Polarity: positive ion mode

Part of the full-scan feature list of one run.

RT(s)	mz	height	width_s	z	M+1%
242	565.142	5.0e4	1	-	-
242	564.158	4.6e4	2	-	-
242	565.548	4.5e4	1	-	-
242	696.922	4.3e4	2	-	-
242	920.893	4.2e4	2	3	143
242	561.926	3.9e4	2	-	-
242	555.348	3.5e4	3	-	-
242	556.745	2.9e4	2	-	-
242	700.683	2.6e4	1	2	121
242	657.232	2.5e4	6	-	-
242	564.927	2.4e4	2	-	-
242	562.125	2.4e4	2	-	-
242	722.159	2.3e4	3	-	-
242	689.684	2.3e4	2	2	126
242	548.737	2.2e4	2	-	-
242	922.541	1.7e4	2	-	-
242	697.904	1.6e4	2	-	-
242	699.410	1.3e4	2	-	-
242	565.923	1.3e4	2	-	-
242	699.661	1.3e4	2	-	-
242	698.153	1.1e4	2	-	-
242	933.909	7.2e4	2	3	162
242	705.694	6.7e4	2	-	-
242	564.353	6.5e4	2	-	-
242	565.346	6.5e4	2	-	-
242	570.530	3.9e4	2	-	-
242	570.930	3.3e4	2	-	-
242	578.157	2.9e4	2	-	-
242	589.955	2.9e4	2	-	-
242	557.540	2.8e4	2	-	-
242	708.912	2.6e4	2	-	-
242	566.543	2.5e4	2	-	-
242	937.547	2.4e4	2	-	-
242	708.661	2.2e4	2	2	75
242	570.329	2.2e4	2	-	-
242	580.952	2.2e4	3	-	-
242	573.730	2.1e4	2	-	-
242	721.671	1.9e4	3	-	-
242	882.527	1.9e4	3	-	-
242	571.130	1.8e4	1	-	-
242	774.839	1.7e4	2	-	-
242	572.731	1.6e4	2	-	-
242	574.728	1.5e4	1	-	-
242	692.673	1.4e4	1	-	-
242	567.128	1.4e4	1	-	-
242	938.862	1.3e4	1	-	-
242	571.325	1.2e4	1	-	-
242	576.967	7.5e4	2	-	-
242	950.238	6.2e4	2	3	113
242	573.951	6.0e4	1	-	-
242	573.362	5.8e4	2	-	-
242	574.353	5.6e4	2	-	-
242	717.941	5.6e4	2	-	-
242	718.930	5.3e4	2	-	-
242	572.961	5.2e4	1	-	-
242	579.331	4.4e4	3	-	-
242	711.943	4.3e4	2	-	-
242	566.348	4.1e4	2	-	-
242	578.952	4.0e4	2	-	-
242	591.147	3.0e4	1	-	-
242	712.917	2.4e4	2	-	-
242	951.894	2.4e4	2	3	149
242	710.166	2.1e4	2	-	-
242	953.868	2.1e4	1	-	-
242	713.182	1.9e4	2	-	-
242	579.932	1.8e4	1	-	-
242	882.638	1.7e4	3	-	-
242	575.530	1.3e4	1	-	-
242	711.411	1.1e4	1	-	-
243	718.687	7.7e4	2	-	-
243	964.915	5.7e4	2	3	163
243	583.157	5.5e4	2	-	-
243	587.759	5.2e4	2	-	-
243	723.200	3.9e4	3	-	-
243	721.421	3.0e4	2	2	54
243	719.916	2.6e4	2	-	-
243	966.564	2.5e4	2	3	130
243	562.943	2.4e4	2	-	-
243	579.134	2.3e4	1	-	-
243	732.676	2.1e4	1	-	-
243	719.668	1.9e4	2	2	80
243	583.534	1.8e4	2	-	-
243	575.933	1.7e4	2	-	-
243	729.690	7.7e4	2	-	-
243	582.167	6.6e4	2	-	-
243	588.351	6.0e4	2	-	-
243	581.763	5.5e4	2	-	-
243	729.438	5.3e4	2	2	120
243	722.949	5.2e4	2	-	-
243	577.162	4.1e4	3	-	-
243	588.539	3.7e4	2	-	-
243	714.434	2.7e4	3	-	-
243	600.145	2.7e4	2	-	-
243	587.937	2.6e4	2	-	-
243	730.922	2.6e4	2	-	-
243	730.673	2.4e4	1	2	84
243	571.947	2.4e4	2	-	-
243	588.736	1.9e4	2	-	-
243	592.337	1.8e4	2	-	-
243	968.217	1.8e4	1	3	129
243	584.736	1.8e4	1	-	-
243	591.561	7.0e4	1	-	-
243	979.595	6.6e4	2	3	128
243	591.963	6.6e4	2	1	60
243	597.147	6.2e4	2	-	-
243	590.569	5.9e4	1	-	-
243	596.946	5.5e4	2	1	41
243	583.956	5.4e4	2	-	-
243	597.346	4.6e4	2	-	-
243	584.161	3.7e4	1	-	-
243	734.206	3.4e4	2	-	-
243	580.755	3.2e4	2	-	-
243	741.931	2.7e4	1	-	-
243	596.744	2.6e4	1	-	-
243	981.241	2.5e4	1	3	129
243	499.633	2.5e4	1	-	-
243	743.432	2.4e4	2	-	-
243	601.142	2.3e4	2	-	-
243	597.541	2.3e4	2	-	-
243	741.679	2.1e4	1	2	100
243	499.800	2.1e4	1	-	-
243	593.742	2.0e4	1	-	-
243	982.886	2.0e4	1	3	134
243	571.550	1.9e4	1	-	-
243	498.972	1.9e4	1	-	-
243	366.139	1.7e4	5	-	-
243	605.372	7.7e4	2	-	-
243	994.266	6.3e4	2	3	142
243	605.748	5.6e4	2	1	33
243	606.151	5.4e4	2	-	-
243	744.959	4.6e4	3	-	-
243	585.961	4.1e4	2	-	-
243	601.345	4.1e4	2	1	44
243	605.551	3.9e4	2	-	-
243	608.951	3.8e4	2	-	-
243	580.558	3.8e4	2	-	-
243	996.245	3.5e4	2	-	-
243	506.972	3.4e4	2	-	-
243	589.561	3.3e4	2	-	-
243	752.939	2.8e4	2	-	-
243	997.895	2.8e4	2	3	99
243	754.442	2.7e4	2	-	-
243	503.476	2.5e4	1	-	-
243	756.444	2.3e4	3	2	104
243	500.636	2.1e4	1	-	-
243	503.645	2.1e4	1	-	-
243	725.422	2.0e4	2	-	-
243	496.968	1.7e4	1	-	-
243	495.968	1.6e4	1	-	-
244	599.374	6.9e4	1	-	-
244	609.572	6.5e4	2	-	-
244	751.949	6.0e4	1	-	-
244	594.769	5.4e4	3	-	-
244	589.361	4.3e4	2	-	-
244	616.159	3.8e4	2	-	-
244	616.558	3.7e4	2	-	-
244	598.365	3.5e4	2	-	-
244	606.352	3.3e4	2	-	-
244	745.214	3.0e4	2	-	-
244	752.687	2.7e4	2	-	-
244	754.187	2.7e4	2	-	-
244	607.951	2.6e4	2	-	-
244	736.446	2.5e4	3	-	-
244	509.998	2.0e4	1	-	-
244	610.754	2.0e4	1	-	-
244	602.548	2.0e4	1	-	-
244	755.436	1.6e4	1	-	-
244	614.177	6.8e4	2	-	-
244	603.573	6.3e4	2	-	-
244	513.655	5.9e4	2	-	-
244	612.383	5.8e4	2	-	-
244	762.457	5.7e4	2	-	-
244	514.483	5.6e4	2	-	-
244	622.185	4.9e4	1	-	-
244	513.485	4.3e4	2	3	92
244	617.758	4.3e4	2	-	-
244	755.962	4.2e4	2	-	-
244	614.355	4.0e4	2	1	52
244	506.148	3.6e4	2	2	42
244	607.370	3.2e4	1	-	-
244	615.156	3.1e4	2	-	-
244	511.811	2.9e4	2	-	-
244	611.351	2.5e4	1	-	-
244	611.153	2.4e4	2	-	-
244	765.196	2.4e4	1	-	-
244	763.693	2.1e4	1	-	-
244	512.997	2.0e4	1	-	-
244	618.381	7.5e4	2	1	60
244	622.982	7.4e4	2	-	-
244	520.823	7.2e4	2	3	98
244	772.974	7.2e4	2	-	-
244	623.359	7.1e4	3	1	47
244	518.154	7.1e4	2	-	-
244	773.711	7.1e4	2	-	-
244	610.370	6.8e4	2	-	-
244	610.573	6.6e4	1	-	-
244	606.967	5.8e4	2	-	-
244	773.964	5.7e4	2	-	-
244	522.645	5.5e4	2	-	-
244	520.168	4.7e4	1	-	-
